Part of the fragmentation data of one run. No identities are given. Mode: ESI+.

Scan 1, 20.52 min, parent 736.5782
184.0744	100
185.0780	26
186.0788	11

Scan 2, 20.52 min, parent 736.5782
184.0105	100
185.0032	29
186.0487	10

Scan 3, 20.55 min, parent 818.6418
183.9942	100
760.5687	57
578.4008	17
677.6970	9
633.5120	5
480.4339	4
759.6221	2

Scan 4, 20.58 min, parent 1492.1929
944.6874	100
943.5962	98
760.6032	83
761.6237	78
732.6233	55
731.6995	53
774.5901	9
775.6631	9
730.9145	8
746.6873	4
1433.2225	4
713.7033	3
745.6316	3
915.6616	2
945.3826	2

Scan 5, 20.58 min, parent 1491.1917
943.5740	100
760.5930	82
731.6329	48
774.6210	9
730.6648	7
761.6057	3
745.6455	3

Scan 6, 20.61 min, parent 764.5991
184.0745	100
186.0788	47
185.0780	44
187.0824	10
125.0007	2

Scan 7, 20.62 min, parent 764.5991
184.0186	100
186.0125	44
185.0137	42
187.0349	12
705.6924	3
499.4093	2
721.4879	2

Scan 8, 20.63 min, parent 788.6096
184.0206	100
184.9932	25
186.0059	11
505.4064	2
523.5658	2

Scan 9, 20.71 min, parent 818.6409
760.6454	100
633.7319	55
677.5877	45
184.0104	16
759.5264	5
758.6252	4

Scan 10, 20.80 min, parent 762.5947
184.0527	100
185.0669	24
378.2739	14
186.0984	9
385.3467	5

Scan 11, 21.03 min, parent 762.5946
184.0504	100
185.0606	23
506.3207	12
186.0621	8
719.6017	4
441.2759	3
480.3063	3

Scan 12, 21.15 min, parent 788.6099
184.0158	100
185.0521	25
186.1074	8
506.3054	6

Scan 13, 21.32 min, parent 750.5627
184.0742	100
185.0779	23
186.0787	9
146.9825	3
164.0089	2

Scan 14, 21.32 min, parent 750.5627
184.0376	100
706.6109	29
626.6337	23
185.0344	20
625.7007	18
707.5600	18
663.5368	14
392.3101	10
364.3721	7
387.3494	5
359.4437	5
386.3993	4
732.7014	3
608.6331	3
609.7027	3
390.4138	3
652.6451	3
186.1911	3
607.4777	2
651.7047	2

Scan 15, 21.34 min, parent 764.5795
378.3133	100
387.2882	53
746.5775	16
404.2792	13
280.3274	4
361.2676	3
623.5593	3

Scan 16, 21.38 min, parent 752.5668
390.2864	100
364.2785	45
611.5953	28
363.3158	28
389.3036	26
734.5611	20
693.5158	5
184.1352	4

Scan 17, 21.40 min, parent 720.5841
184.0582	100
185.0160	26
185.9958	12
579.6365	5
479.3987	5
480.4061	3

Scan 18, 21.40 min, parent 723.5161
625.5198	100
603.5390	90
184.0742	78
146.9824	47
599.5024	44
186.0786	44
185.0776	33
120.9667	28
577.5214	20
187.0829	15
292.2376	6
133.0875	6
607.3908	5
588.9415	4
619.7579	4
680.4728	4
598.0519	4
459.2474	4
549.9016	4
253.2933	4
431.0655	4
265.2534	4

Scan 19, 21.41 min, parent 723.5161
625.5656	100
599.5499	56
664.5696	34
603.7177	16
706.5178	15
184.1333	14
186.0423	12
680.6486	9
185.1031	8
663.9312	6
679.7090	5
608.5229	3
598.6904	3
577.5835	3
600.4303	3
705.3354	2

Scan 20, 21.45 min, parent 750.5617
184.0742	100
185.0778	26
186.0788	12

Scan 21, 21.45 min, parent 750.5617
184.0482	100
185.0871	22
364.3792	19
707.6452	18
626.6250	15
663.4542	14
387.4242	14
390.2479	11
392.3287	10
706.6985	9
186.1072	8
652.6722	7
609.5588	6
607.5534	5
625.4951	5
732.2515	4
721.7438	3
462.4932	3
610.3469	3
294.3501	3
730.8661	3
444.2577	3

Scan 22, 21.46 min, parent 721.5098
184.0741	100
185.0778	47
186.0787	46
187.0824	13
133.0864	6
291.2336	4
188.0830	3
607.3957	3
124.9997	2

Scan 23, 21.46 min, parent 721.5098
184.0524	100
186.0990	59
705.6178	58
663.6916	44
185.1147	40
679.6651	13
607.2575	8
480.5482	8
581.5505	8
483.4890	8
187.1418	7
482.5009	6
449.4456	6
481.4503	5
291.3566	4
704.5967	4
166.1669	3
686.3697	3
598.5955	3
538.4902	3
662.7299	2
488.4180	2

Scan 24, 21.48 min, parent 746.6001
184.0661	100
185.0707	25
605.6863	16
186.0289	9
505.4188	4
506.4930	4

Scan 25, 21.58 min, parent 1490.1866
745.5613	100
744.5486	75
746.5747	75
759.5730	12
770.6024	11
758.5386	10
720.5304	10
760.5867	9
1431.1527	7
928.6655	7
927.6473	6
929.7679	4

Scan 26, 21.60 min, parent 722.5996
184.0744	100
185.0780	26
186.0788	11

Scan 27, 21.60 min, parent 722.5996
184.0364	100
185.0304	31
186.0379	12

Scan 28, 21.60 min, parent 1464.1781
720.5941	100
744.5687	67
758.6809	11
734.6603	10
927.6803	7
903.5697	5
1405.2135	4

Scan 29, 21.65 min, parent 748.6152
184.0313	100
705.5327	85
185.0169	27
607.5360	14
186.0366	8
704.9046	7
386.2496	6
625.5354	6
483.3542	4

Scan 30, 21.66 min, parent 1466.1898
720.5280	100
746.5928	97
721.5786	19
745.6815	18
734.5799	15
760.6002	14
744.6948	8
903.6241	8
929.6969	7
1407.1753	7
722.5822	7
759.7395	4
928.8135	3
758.6401	2
1406.1367	2

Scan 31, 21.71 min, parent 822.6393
184.0159	100
763.4859	84
639.5463	17
185.0599	5
681.5587	3
764.1624	2

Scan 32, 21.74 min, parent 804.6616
184.0742	100
663.5361	71
164.0092	36
146.9827	23
120.9668	22
186.0785	22
641.5555	20
386.2794	19
185.0781	19
745.5217	12
761.5170	11
621.5232	9
385.2783	7
387.2854	7
321.3372	6
355.3238	6
681.5418	6
91.0553	5
121.1024	5
623.4549	4
478.5050	4
382.4730	4

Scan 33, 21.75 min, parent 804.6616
761.5366	100
663.6346	91
745.6523	84
619.6021	57
605.6816	47
746.7241	31
419.4001	29
418.3166	24
184.1382	16
762.5540	15
786.6935	13
420.3848	12
464.4114	10
681.6721	9
385.3124	7
386.3714	7
523.3618	6
744.9125	6
185.0466	6
664.7645	5
775.0912	5
186.0053	4

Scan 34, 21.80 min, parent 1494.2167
747.6837	100
746.6901	69
748.6770	53
761.6781	16
762.7060	8
760.6885	7
930.7460	7
931.6942	6
1435.3464	5
929.9791	5
1434.3910	2

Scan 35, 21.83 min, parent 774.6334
184.0299	100
731.5391	22
185.0542	16
186.0858	5
633.5703	3
651.6342	2

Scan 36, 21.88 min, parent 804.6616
390.2291	100
415.3065	52
786.5261	15
663.5201	9
292.2947	4
390.9216	3

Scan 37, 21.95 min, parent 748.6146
184.0140	100
185.0245	29
186.1132	9
704.6422	2

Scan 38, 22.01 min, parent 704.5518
340.2947	100
341.2975	66
339.2914	56
365.2664	15
266.2850	14
267.2896	11
312.2599	10
313.2647	10
311.2601	10
184.0721	8
97.1013	8
364.2621	7
563.5427	6
268.2919	6
366.2666	5
686.5516	5
95.0857	5
109.1015	5
324.0345	4
296.3260	4
135.1168	4
456.3831	3

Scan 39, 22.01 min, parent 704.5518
365.2834	100
364.2672	64
366.3023	58
563.5817	58
686.5678	39
340.3224	31
341.3392	21
339.3400	17
393.3061	15
392.3215	11
394.2964	10
391.3983	4
313.3705	3
312.2834	3
390.3535	2
311.3217	2

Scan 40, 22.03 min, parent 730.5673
391.3333	100
390.3216	65
392.3416	58
712.5854	31
340.3389	27
341.3449	15
339.3637	15
589.6035	3

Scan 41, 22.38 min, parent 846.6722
661.7026	100
705.5997	42
788.6602	26
786.6610	5
787.6482	4
660.7810	3
802.6637	2

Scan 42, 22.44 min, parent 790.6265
184.0742	100
185.0778	20
186.0784	6
125.0005	2

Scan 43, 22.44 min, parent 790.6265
184.0166	100
185.0236	19
506.2815	9
747.5147	7
186.0945	6
746.5636	4
508.3426	3
441.2566	3
443.3291	2

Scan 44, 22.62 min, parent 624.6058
566.6525	100
548.4700	72
297.3367	58
283.2652	30
568.6230	19
606.5129	19
553.7624	18
268.2455	18
330.3626	18
605.5610	18
221.1533	15
455.3307	15
309.2703	15
567.7989	14
482.3966	10
498.8808	9
608.4247	8
486.3123	7
372.1133	6
582.2780	6
589.6312	6
300.3407	6

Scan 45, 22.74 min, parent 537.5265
281.3295	100
297.3369	25
263.3253	23
519.9769	21
282.3490	20
225.1979	20
280.6936	7
504.1537	6
123.1182	6
113.1176	6
183.1479	5
137.0938	5
151.1935	5
253.3190	4
193.2150	3
518.3125	3
439.4908	2
296.3472	2
467.2574	2

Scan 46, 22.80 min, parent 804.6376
804.6387	100
184.0742	62
185.0778	11
186.0786	2
164.0091	2
120.9667	2
125.0004	1

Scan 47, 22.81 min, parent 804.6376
184.0783	100
760.6714	38
761.6327	28
185.0659	21
746.6830	6
186.0694	6
759.9398	6
680.6914	5
392.3467	4
663.6869	4
506.3868	4
414.3715	3
662.7282	3
624.7717	3
625.6816	3

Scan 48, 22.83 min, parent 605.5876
570.5015	100
588.5206	91
299.2432	77
346.3627	71
341.3106	7
345.3380	4
571.1028	3
586.7028	2
300.2670	2

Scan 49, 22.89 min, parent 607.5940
495.2680	100
551.3305	63
97.1021	9
439.2065	9
500.5284	4
556.3676	4
269.8536	4
184.0717	4
318.1357	4
494.0630	4
462.2215	4
196.9532	4
195.9460	3
141.1504	3
200.1744	3
540.8802	3
574.5271	3
109.1022	3
360.6856	3
166.9603	3

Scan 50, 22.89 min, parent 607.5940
590.5303	100
551.3906	84
572.6135	81
300.3051	40
347.3927	30
301.3493	20
299.2408	12
346.3746	12
495.3542	11
571.7507	10
550.4428	7
570.6353	3
547.6371	2

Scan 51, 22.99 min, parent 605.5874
570.5989	100
588.5868	98
299.2383	97
587.7174	47
265.2957	31
264.2932	30
569.8185	10
586.7484	10
575.6619	8
300.3362	6
267.3056	5
282.1838	5
545.5475	4
531.6387	3
320.3789	3
585.4586	3
589.3983	3
323.2953	3
347.0886	3
135.1553	3
321.2496	2
571.3532	2

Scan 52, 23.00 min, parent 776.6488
184.0742	100
185.0778	21
733.5176	15
186.0786	7
164.0091	7
635.5402	5
465.2397	2
776.6512	2
120.9667	2

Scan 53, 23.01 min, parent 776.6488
733.4849	100
184.0121	79
185.0277	16
635.5721	14
653.5558	6
414.2355	6
186.0223	4
483.2369	4
734.2393	2

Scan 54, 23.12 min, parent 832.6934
184.0743	100
774.5427	67
415.3239	34
418.3114	13
523.5405	7
113.0453	6
113.9479	6
189.8726	6
465.5492	6
358.8741	6
126.1012	6
236.9396	6
326.1555	6
102.9955	5
97.0632	5

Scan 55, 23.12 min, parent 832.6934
774.6567	100
731.4240	69
418.3108	45
647.5715	40
691.6684	32
773.8469	16
523.3478	14
415.3855	11
789.7236	10
750.5988	8
788.9946	7
814.7010	6
387.3552	5
730.0233	5
589.4243	4
775.6959	4
755.6281	4
551.4147	4
507.5402	4
490.4002	3
428.4797	3
592.5521	3

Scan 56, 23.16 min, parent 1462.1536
874.7864	100
868.3690	85
821.3748	49
1444.7537	31

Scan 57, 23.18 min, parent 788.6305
730.7907	100
730.1166	17
184.0080	12
392.2582	4
589.5262	3
729.1287	2

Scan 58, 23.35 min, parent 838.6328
146.9826	100
655.5642	61
633.5851	43
779.5588	24
654.6107	18
838.6348	10
778.6033	8
653.6078	5
495.2872	3
184.0740	2

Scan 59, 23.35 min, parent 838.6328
779.6414	100
778.8580	87
780.2815	32
655.6161	28
777.9041	12
654.6905	2
633.6315	2

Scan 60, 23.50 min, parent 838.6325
779.9067	100
778.8572	32
655.6818	16
777.6876	4

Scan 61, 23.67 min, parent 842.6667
184.0365	100
766.6566	69
783.6601	38
784.6293	32
604.6922	11
782.7155	7
799.6125	6
622.5518	5
657.6248	3
781.7121	2

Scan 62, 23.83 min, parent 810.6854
146.9826	100
751.5735	67
627.6097	54
184.0742	50
262.2541	35
647.5988	35
164.0094	35
605.5633	29
669.5820	27
627.5323	27
626.5891	26
120.9666	20
133.0862	13
750.5847	13
418.3408	11
207.9994	9
280.2664	8
767.5647	7
419.3445	7
291.2337	7
247.2076	6
185.0776	5

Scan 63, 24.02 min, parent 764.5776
640.6036	100
146.9826	34
600.6107	3
618.6187	3
184.0746	2

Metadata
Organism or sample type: Homo sapiens
Acquired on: LTQ Orbitrap Velos
Preparation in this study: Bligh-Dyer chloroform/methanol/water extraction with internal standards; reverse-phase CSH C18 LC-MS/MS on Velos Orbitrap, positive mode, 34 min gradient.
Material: cells
Time: 48 h
Strain: HEK293T
Study: A global lipid map reveals host dependency factors conserved across SARS-CoV-2 variants
Keywords: SARS-CoV-2, coronavirus, COVID-19, lipidomics, triacylglycerol, lipid droplets
